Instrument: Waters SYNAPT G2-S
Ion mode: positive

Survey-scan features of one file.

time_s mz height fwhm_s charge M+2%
124 242.139 4.4e3 4 - -
124 144.045 3.8e3 6 - -
124 137.096 2.8e3 5 - -
124 267.121 2.6e3 11 - -
124 210.111 2.2e3 5 - -
124 241.105 2.1e3 4 - -
124 264.122 1.7e3 6 - -
124 263.089 1.6e3 4 - -
124 410.106 1.1e3 5 - -
124 245.128 9.4e2 7 - -
125 128.050 5.2e3 4 - -
125 163.039 3.8e3 3 - -
125 123.044 2.8e3 4 - -
125 193.086 2.1e3 5 - -
125 174.056 1.5e3 6 - -
125 246.113 8.8e2 10 - -
125 260.092 7.3e2 6 - -
126 243.112 7.7e3 5 1 -
126 253.154 7.3e3 4 - -
126 265.154 6.7e3 4 - -
126 187.123 6.3e3 3 - -
126 274.107 6.0e3 3 - -
126 209.117 5.9e3 4 - -
126 225.110 4.7e3 3 - -
126 191.106 3.9e3 5 - -
126 154.123 3.6e3 6 - -
126 120.081 3.5e3 4 - -
126 329.153 3.3e3 4 - -
126 249.111 3.1e3 5 - -
126 353.083 2.9e3 6 - -
126 131.086 2.1e3 6 - -
126 227.128 2.1e3 7 - -
126 260.149 2.1e3 7 - -
126 266.102 1.3e3 5 - -
126 250.144 1.2e3 7 - -
126 239.090 1.0e3 13 - -
127 150.092 5.4e3 3 - -
127 163.112 5.1e3 4 - -
127 238.144 3.8e3 12 - -
127 343.135 3.6e3 4 - -
127 162.091 3.2e3 4 - -
127 197.117 2.6e3 4 - -
127 121.101 2.4e3 7 - -
127 167.107 2.3e3 8 - -
127 135.117 1.6e3 6 - -
127 145.050 1.3e3 7 - -
127 201.126 8.7e2 21 - -
127 127.039 7.3e2 5 - -
128 202.097 5.0e3 6 - -
128 225.160 3.8e3 8 - -
128 209.153 2.6e3 9 - -
128 425.178 2.5e3 6 - -
128 168.102 2.3e3 3 - -
128 161.096 1.1e3 39 - -
128 189.091 1.1e3 10 - -
128 233.119 8.6e2 15 - -
129 211.144 4.8e3 4 - -
129 189.102 3.0e3 8 - -
129 144.082 2.5e3 5 - -
129 279.170 2.5e3 11 - -
129 130.050 1.6e3 7 - -
129 155.072 1.1e3 7 - -
129 293.136 5.5e2 13 - -
129 237.149 5.0e2 14 - -
129 888.696 4.7e2 7 - -
131 147.045 7.0e3 5 - -
131 423.197 4.8e3 4 - -
131 147.080 2.7e3 7 - -
131 287.092 2.3e3 5 - -
131 159.117 1.0e3 11 - -
131 205.122 8.3e2 31 - -
131 139.112 5.5e2 11 - -
132 245.096 1.9e3 5 - -
132 211.096 1.1e3 5 - -
132 187.111 4.6e2 8 - -
133 239.139 7.8e3 4 - -
133 194.190 7.2e3 3 - -
133 198.113 7.2e3 6 - -
133 192.102 7.0e3 4 - -
133 279.134 5.8e3 4 - -
133 252.121 5.3e3 8 - -
133 165.091 4.4e3 6 - -
133 251.139 3.4e3 4 - -
133 134.097 3.2e3 4 - -
133 170.117 1.8e3 5 - -
133 123.081 1.7e3 7 - -
133 355.173 1.7e3 5 - -
133 209.129 1.4e3 7 - -
133 207.101 1.1e3 12 - -
133 423.163 1.1e3 14 - -
133 399.164 6.7e2 12 - -
133 175.076 5.8e2 8 - -
133 247.131 5.2e2 9 - -
134 684.213 5.8e3 4 - -
134 133.101 3.5e3 6 - -
134 193.122 3.4e3 4 - -
134 175.112 1.7e3 4 - -
134 251.127 1.6e3 18 - -
134 181.050 1.5e3 4 - -
134 371.131 1.5e3 12 - -
134 189.112 1.4e3 5 - -
134 155.107 1.2e3 12 - -
134 315.123 1.2e3 4 - -
134 265.105 1.0e3 4 - -
134 204.069 8.9e2 9 - -
134 149.133 5.4e2 11 - -
135 223.095 2.6e3 4 - -
135 152.107 2.5e3 6 - -
135 307.116 1.9e3 6 - -
135 316.122 1.6e3 7 - -
135 204.102 1.0e3 5 - -
135 297.168 9.8e2 8 - -
136 250.144 4.7e3 3 - -
136 373.148 3.6e3 5 - -
136 184.097 2.9e3 5 - -
136 197.117 2.8e3 6 - -
136 440.189 2.5e3 6 - -
136 153.090 2.4e3 4 - -
136 118.066 2.3e3 4 - -
136 344.207 2.2e3 9 - -
136 263.089 1.7e3 3 - -
136 254.139 8.6e2 5 - -
137 266.139 7.2e3 4 - -
137 211.144 4.7e3 3 - -
137 351.138 4.4e3 4 - -
137 165.128 2.3e3 4 - -
137 306.130 2.2e3 4 - -
137 274.108 2.0e3 5 - -
137 463.255 1.9e3 18 1 -
137 311.160 7.7e2 8 - -
137 301.121 7.4e2 6 - -
137 283.166 5.9e2 8 - -
138 327.202 5.4e3 3 - -
138 357.153 4.2e3 4 - -
138 503.121 4.1e3 4 - -
138 249.111 1.9e3 5 - -
138 212.128 1.8e3 7 - -
138 173.117 1.7e3 6 - -
138 239.126 1.3e3 4 - -
139 139.074 4.1e3 5 - -
139 167.071 1.2e3 7 - -
139 181.123 8.2e2 19 - -
139 269.172 7.8e2 4 - -
140 123.044 7.7e3 5 - -
140 333.123 2.8e3 3 - -
140 328.211 1.5e3 6 - -
140 282.131 1.5e3 5 - -
140 412.142 8.2e2 3 - -
140 338.088 5.9e2 17 - -
140 350.125 5.5e2 6 - -
141 163.039 8.1e3 4 - -
141 471.068 6.7e3 4 - -
141 450.139 6.1e3 4 - -
141 326.196 4.2e3 6 - -
141 490.170 3.8e3 3 - -
141 162.092 2.3e3 3 - -
141 554.222 2.1e3 3 - -
141 468.251 2.0e3 4 - -
141 107.049 1.6e3 4 - -
141 188.107 1.2e3 8 - -
142 146.060 2.4e3 6 - -
142 147.117 1.5e3 8 - -
142 223.132 1.3e3 13 - -
142 211.131 1.0e3 5 - -
142 285.076 6.8e2 9 - -
142 133.065 5.7e2 22 - -
142 162.022 5.5e2 6 - -
142 281.137 4.7e2 13 - -
144 162.055 1.4e3 4 - -
144 275.101 1.4e3 4 - -
144 225.124 1.1e3 10 - -
144 229.119 8.0e2 12 - -
144 250.109 5.1e2 9 - -
145 180.138 7.5e3 6 - -
145 109.102 6.9e3 7 - -
145 111.081 5.2e3 5 - -
145 151.112 3.8e3 5 - -
145 170.081 3.1e3 3 - -
145 123.117 2.7e3 5 - -
145 425.178 2.5e3 6 - -
145 299.092 9.3e2 5 - -
145 284.092 7.0e2 9 - -
145 177.055 6.5e2 6 - -
145 147.045 4.7e2 13 - -
145 236.128 3.9e2 6 - -
146 175.149 5.0e3 6 - -
146 133.102 2.8e3 6 - -
146 207.065 2.1e3 5 - -
146 427.193 2.0e3 6 - -
146 177.128 1.4e3 5 - -
146 251.163 1.2e3 7 - -
146 193.159 9.7e2 11 - -
146 125.097 5.9e2 14 - -
147 235.108 5.7e3 7 - -
147 371.168 6.7e2 5 - -
148 182.129 6.7e3 5 - -
148 224.128 5.5e3 5 - -
148 264.121 4.8e3 5 - -
148 149.097 4.3e3 7 - -
148 426.176 4.1e3 7 - -
